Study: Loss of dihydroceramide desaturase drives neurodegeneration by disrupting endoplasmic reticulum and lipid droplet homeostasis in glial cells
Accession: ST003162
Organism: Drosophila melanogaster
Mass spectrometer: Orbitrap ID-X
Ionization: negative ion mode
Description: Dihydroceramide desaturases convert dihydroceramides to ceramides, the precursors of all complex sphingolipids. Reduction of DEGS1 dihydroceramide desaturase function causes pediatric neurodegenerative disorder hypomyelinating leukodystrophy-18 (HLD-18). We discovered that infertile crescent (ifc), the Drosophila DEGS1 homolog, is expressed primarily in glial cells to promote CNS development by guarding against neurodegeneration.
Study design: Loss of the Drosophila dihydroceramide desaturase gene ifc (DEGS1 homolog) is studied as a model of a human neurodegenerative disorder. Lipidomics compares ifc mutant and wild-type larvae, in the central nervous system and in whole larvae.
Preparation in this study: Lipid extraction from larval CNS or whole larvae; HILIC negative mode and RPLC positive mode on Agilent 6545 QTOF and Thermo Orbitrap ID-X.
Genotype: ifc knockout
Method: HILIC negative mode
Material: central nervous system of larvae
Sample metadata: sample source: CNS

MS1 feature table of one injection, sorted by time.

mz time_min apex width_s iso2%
173.045 1.80 1.2e4 11 -
87.008 1.80 1.1e4 12 -
186.113 1.80 1.0e4 11 -
133.050 1.80 8.8e3 7 -
144.045 1.80 7.2e3 7 -
129.056 1.80 6.5e3 23 -
110.940 1.80 6.1e3 34 -
143.071 1.80 6.0e3 11 -
123.020 1.80 4.8e3 7 -
142.051 1.80 4.3e3 16 -
131.035 1.80 4.0e3 18 -
151.051 1.80 3.8e3 14 -
178.062 1.80 3.7e3 7 -
158.047 1.80 3.6e3 9 -
113.061 1.80 3.6e3 16 -
99.008 1.80 3.3e3 5 -
164.046 1.80 3.3e3 16 -
110.036 1.80 3.2e3 11 -
147.056 1.80 3.0e3 41 -
169.062 1.80 2.9e3 9 -
108.045 1.80 2.9e3 27 -
89.014 1.80 2.9e3 25 -
97.959 1.80 2.7e3 16 -
255.088 1.80 2.7e3 27 -
155.035 1.80 2.5e3 30 -
94.030 1.80 2.4e3 18 -
227.092 1.80 2.4e3 29 -
124.051 1.80 2.2e3 20 -
150.067 1.80 2.0e3 23 -
352.226 1.83 1.9e4 5 -
357.089 1.83 1.9e4 5 -
456.241 1.83 1.6e4 5 -
85.029 1.83 1.5e4 76 -
73.029 1.83 1.2e4 52 -
130.051 1.83 1.1e4 5 -
117.056 1.83 1.0e4 9 -
147.030 1.83 1.0e4 11 -
129.038 1.83 1.0e4 11 -
79.030 1.83 8.5e3 9 -
132.929 1.83 7.4e3 11 -
